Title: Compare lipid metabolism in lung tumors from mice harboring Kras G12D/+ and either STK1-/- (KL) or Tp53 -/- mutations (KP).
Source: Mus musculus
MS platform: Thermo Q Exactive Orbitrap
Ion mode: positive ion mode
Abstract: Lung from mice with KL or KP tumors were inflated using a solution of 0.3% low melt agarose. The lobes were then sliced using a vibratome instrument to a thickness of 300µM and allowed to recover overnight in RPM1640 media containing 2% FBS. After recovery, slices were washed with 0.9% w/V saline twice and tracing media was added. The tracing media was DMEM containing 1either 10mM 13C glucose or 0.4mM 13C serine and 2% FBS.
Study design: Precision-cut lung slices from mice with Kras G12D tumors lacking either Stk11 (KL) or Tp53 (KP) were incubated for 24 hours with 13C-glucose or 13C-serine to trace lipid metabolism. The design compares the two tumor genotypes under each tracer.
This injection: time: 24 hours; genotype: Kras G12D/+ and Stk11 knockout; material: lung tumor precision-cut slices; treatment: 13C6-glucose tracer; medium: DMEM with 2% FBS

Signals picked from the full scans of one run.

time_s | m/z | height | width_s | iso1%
657 | 726.506 | 3.8e7 | 13 | 42
657 | 601.519 | 2.7e8 | 5 | 42
657 | 675.543 | 1.6e8 | 4 | 42
657 | 625.519 | 1.3e8 | 5 | 46
657 | 790.559 | 1.2e8 | 5 | 45
657 | 773.532 | 6.8e7 | 5 | 47
657 | 797.532 | 3.8e7 | 5 | 49
657 | 628.529 | 1.6e7 | 9 | -
659 | 869.553 | 1.2e8 | 4 | 49
659 | 609.524 | 1.1e8 | 5 | 45
659 | 886.580 | 1.4e7 | 5 | 52
661 | 845.553 | 5.6e7 | 6 | 50
661 | 1356.006 | 2.9e7 | 4 | 80
661 | 678.507 | 1.4e9 | 6 | 41
661 | 681.516 | 2.2e8 | 7 | 43
661 | 691.549 | 8.8e7 | 6 | 55
661 | 689.543 | 8.7e7 | 6 | -
661 | 688.539 | 6.5e7 | 6 | -
661 | 690.546 | 6.4e7 | 6 | -
661 | 687.536 | 6.3e7 | 7 | -
661 | 585.524 | 6.0e7 | 6 | 40
661 | 686.533 | 5.4e7 | 6 | -
661 | 685.529 | 4.0e7 | 6 | -
661 | 701.583 | 3.6e7 | 7 | 52
661 | 684.526 | 3.5e7 | 7 | -
661 | 699.576 | 3.2e7 | 7 | 70
661 | 705.596 | 2.4e7 | 6 | 33
661 | 698.573 | 2.0e7 | 6 | -
662 | 695.563 | 4.4e7 | 6 | 50
662 | 752.522 | 2.0e7 | 8 | 51
662 | 566.553 | 1.7e7 | 6 | 44
663 | 1401.017 | 2.4e7 | 5 | 83
663 | 551.503 | 3.9e8 | 6 | 38
663 | 554.513 | 1.1e8 | 6 | 32
663 | 740.543 | 8.1e7 | 6 | 43
663 | 723.517 | 5.3e7 | 6 | 41
663 | 746.563 | 2.1e7 | 6 | 36
663 | 564.547 | 1.5e7 | 6 | -
665 | 837.548 | 2.0e7 | 5 | 50
665 | 854.575 | 1.5e7 | 5 | 48
666 | 728.522 | 5.0e7 | 12 | -
667 | 701.559 | 7.2e8 | 5 | 42
667 | 611.539 | 2.2e7 | 5 | 50
667 | 871.569 | 2.0e7 | 5 | 54
667 | 710.614 | 8.4e7 | 4 | 40
668 | 772.578 | 1.7e7 | 6 | 48
669 | 577.519 | 7.2e8 | 7 | 41
669 | 580.528 | 7.9e7 | 7 | 34
669 | 1498.058 | 2.9e7 | 4 | 90
669 | 766.559 | 2.0e8 | 7 | 44
669 | 749.532 | 1.1e8 | 7 | 44
670 | 1453.048 | 6.5e7 | 5 | 82
670 | 704.522 | 1.9e9 | 8 | 42
670 | 707.531 | 2.2e8 | 8 | 38
670 | 715.558 | 3.4e7 | 8 | -
670 | 716.562 | 2.6e7 | 8 | -
670 | 714.555 | 2.4e7 | 8 | -
670 | 711.545 | 1.5e7 | 8 | -
671 | 717.565 | 3.6e7 | 8 | 54
671 | 762.527 | 3.4e7 | 13 | 45
671 | 713.552 | 2.6e7 | 8 | -
672 | 1408.038 | 5.1e7 | 5 | 81
672 | 710.541 | 1.6e7 | 8 | -
672 | 712.548 | 1.8e7 | 8 | -
673 | 651.534 | 8.0e7 | 7 | 51
673 | 928.591 | 6.4e7 | 5 | 55
673 | 911.564 | 3.5e7 | 5 | 53
674 | 863.564 | 2.3e7 | 6 | 53
674 | 631.548 | 1.8e7 | 6 | 34
675 | 907.601 | 2.1e7 | 6 | 48
676 | 627.535 | 2.3e8 | 7 | 46
676 | 904.591 | 1.1e8 | 6 | 48
676 | 887.564 | 9.4e7 | 6 | 49
676 | 689.559 | 7.8e7 | 5 | 45
676 | 880.591 | 2.3e7 | 7 | 62
676 | 606.545 | 1.6e7 | 12 | -
676 | 896.770 | 1.5e7 | 17 | 74
676 | 728.522 | 5.6e8 | 4 | 44
676 | 603.535 | 1.6e8 | 11 | 43
676 | 630.544 | 4.1e7 | 7 | -
676 | 890.574 | 1.9e7 | 6 | -
677 | 719.570 | 1.4e8 | 5 | 42
678 | 778.538 | 3.2e8 | 5 | 49
678 | 781.547 | 4.4e7 | 5 | 40
679 | 836.543 | 8.1e7 | 10 | 52
679 | 840.574 | 1.9e7 | 5 | 49
679 | 692.522 | 2.1e8 | 5 | 41
679 | 695.532 | 2.8e7 | 5 | 41
680 | 813.547 | 5.4e7 | 11 | 30
680 | 862.625 | 2.3e7 | 5 | 49
681 | 730.538 | 1.6e9 | 10 | 45
681 | 754.538 | 3.7e8 | 6 | 44
681 | 792.574 | 3.8e7 | 12 | -
681 | 816.575 | 2.1e7 | 7 | 52
681 | 757.547 | 6.2e7 | 6 | 43
681 | 775.548 | 2.3e7 | 12 | 45
681 | 789.547 | 1.8e7 | 11 | 28
682 | 1460.069 | 5.6e7 | 8 | 94
682 | 1484.069 | 2.4e7 | 5 | 91
682 | 743.581 | 2.6e7 | 6 | 45
682 | 741.575 | 2.1e7 | 6 | 63
682 | 793.578 | 1.7e7 | 12 | 31
683 | 733.547 | 2.5e8 | 7 | 35
683 | 732.544 | 1.9e8 | 10 | -
683 | 812.543 | 1.2e8 | 10 | -
683 | 788.543 | 4.0e7 | 12 | -
683 | 716.523 | 2.4e7 | 6 | 35
683 | 739.568 | 1.5e7 | 6 | 70
684 | 664.528 | 9.7e7 | 5 | 39
684 | 750.564 | 1.5e7 | 5 | 37
685 | 688.491 | 3.4e7 | 7 | 42
685 | 712.491 | 1.6e7 | 5 | 48
685 | 820.739 | 3.2e7 | 9 | 49
685 | 1534.085 | 1.8e7 | 5 | 109
686 | 804.554 | 3.9e8 | 5 | 51
688 | 718.538 | 2.7e8 | 5 | 44
688 | 721.548 | 2.8e7 | 5 | 33
688 | 629.551 | 2.2e7 | 5 | 39
688 | 780.554 | 3.4e8 | 5 | 50
688 | 783.563 | 7.9e7 | 5 | 41
689 | 762.506 | 2.9e7 | 4 | 54
689 | 1486.085 | 1.9e7 | 4 | -
689 | 756.554 | 7.0e8 | 5 | 48
689 | 759.563 | 1.3e8 | 5 | 43
689 | 878.569 | 4.0e7 | 4 | 60
689 | 723.569 | 2.4e7 | 5 | 44
689 | 1512.099 | 2.0e7 | 4 | 97
689 | 1536.098 | 1.8e7 | 6 | 93
689 | 838.559 | 1.7e7 | 6 | 51
691 | 1483.122 | 2.0e7 | 4 | 95
691 | 1433.106 | 1.8e7 | 4 | 85
691 | 703.575 | 3.1e9 | 4 | 44
691 | 1459.122 | 5.5e7 | 3 | 86
691 | 690.544 | 4.8e7 | 4 | 37
691 | 738.506 | 3.3e7 | 4 | 42
691 | 725.556 | 1.5e7 | 4 | 39
692 | 1406.143 | 1.6e8 | 3 | 88
692 | 854.569 | 4.1e7 | 4 | 56
692 | 714.506 | 1.9e7 | 4 | 48
693 | 1409.106 | 1.4e8 | 4 | 93
693 | 830.569 | 2.8e7 | 8 | 50
694 | 1486.085 | 2.8e7 | 6 | 94
695 | 730.618 | 2.4e7 | 7 | -
695 | 1433.139 | 1.8e7 | 6 | -
695 | 1412.069 | 5.7e8 | 6 | 82
695 | 720.584 | 6.9e7 | 7 | -
695 | 715.567 | 6.1e7 | 7 | -
695 | 714.564 | 5.6e7 | 7 | -
696 | 721.587 | 9.4e7 | 7 | -
696 | 723.594 | 6.0e7 | 7 | 39
696 | 731.621 | 4.2e7 | 7 | 56
696 | 727.608 | 2.9e7 | 7 | 74
696 | 709.547 | 3.9e8 | 7 | 40
696 | 712.557 | 4.0e7 | 7 | -
696 | 729.615 | 4.0e7 | 7 | -
696 | 713.560 | 3.9e7 | 7 | -
696 | 1434.142 | 1.8e7 | 5 | 109
697 | 719.581 | 1.0e8 | 7 | -
697 | 706.538 | 3.2e9 | 7 | 42
697 | 717.574 | 8.5e7 | 7 | -
697 | 718.577 | 8.4e7 | 7 | -
697 | 716.571 | 7.6e7 | 7 | -
697 | 722.591 | 4.1e7 | 7 | -
697 | 726.604 | 2.1e7 | 7 | -
698 | 735.635 | 2.5e7 | 7 | -
699 | 1462.085 | 2.5e7 | 9 | 83
699 | 768.553 | 1.6e7 | 5 | 48
699 | 756.553 | 1.3e8 | 4 | 47
699 | 806.569 | 5.1e7 | 4 | 52
699 | 744.553 | 3.3e7 | 4 | 49
699 | 764.559 | 2.3e7 | 4 | 48
699 | 809.579 | 2.0e7 | 4 | 43
699 | 738.506 | 1.6e7 | 4 | 42
700 | 782.569 | 1.4e8 | 3 | 45
700 | 605.550 | 2.9e7 | 4 | 40
700 | 785.579 | 2.3e7 | 3 | 40
700 | 729.591 | 1.8e7 | 3 | 46
700 | 740.558 | 3.7e7 | 4 | 53
700 | 790.559 | 3.5e7 | 3 | 48
700 | 1488.099 | 2.7e7 | 5 | 80
701 | 1438.085 | 1.7e8 | 4 | 89
701 | 1514.115 | 1.8e7 | 4 | 87
703 | 745.596 | 2.6e7 | 9 | -
703 | 749.610 | 2.4e7 | 9 | 34
703 | 1479.150 | 2.0e7 | 7 | -
703 | 742.586 | 1.4e7 | 9 | -
703 | 1469.116 | 5.4e7 | 7 | -
703 | 743.590 | 1.9e7 | 9 | -
704 | 1477.144 | 1.9e7 | 7 | -
705 | 1437.138 | 2.7e7 | 4 | 81
705 | 1470.120 | 2.2e7 | 7 | -
705 | 1464.100 | 1.0e9 | 7 | 88
705 | 1478.147 | 1.6e7 | 7 | -
706 | 705.591 | 1.5e8 | 6 | 45
706 | 744.593 | 2.0e7 | 10 | -
706 | 732.554 | 4.6e9 | 9 | 44
706 | 747.603 | 3.1e7 | 9 | 49
706 | 1422.053 | 1.5e7 | 4 | 104
707 | 746.600 | 2.3e7 | 9 | -
707 | 690.507 | 4.7e7 | 6 | 46
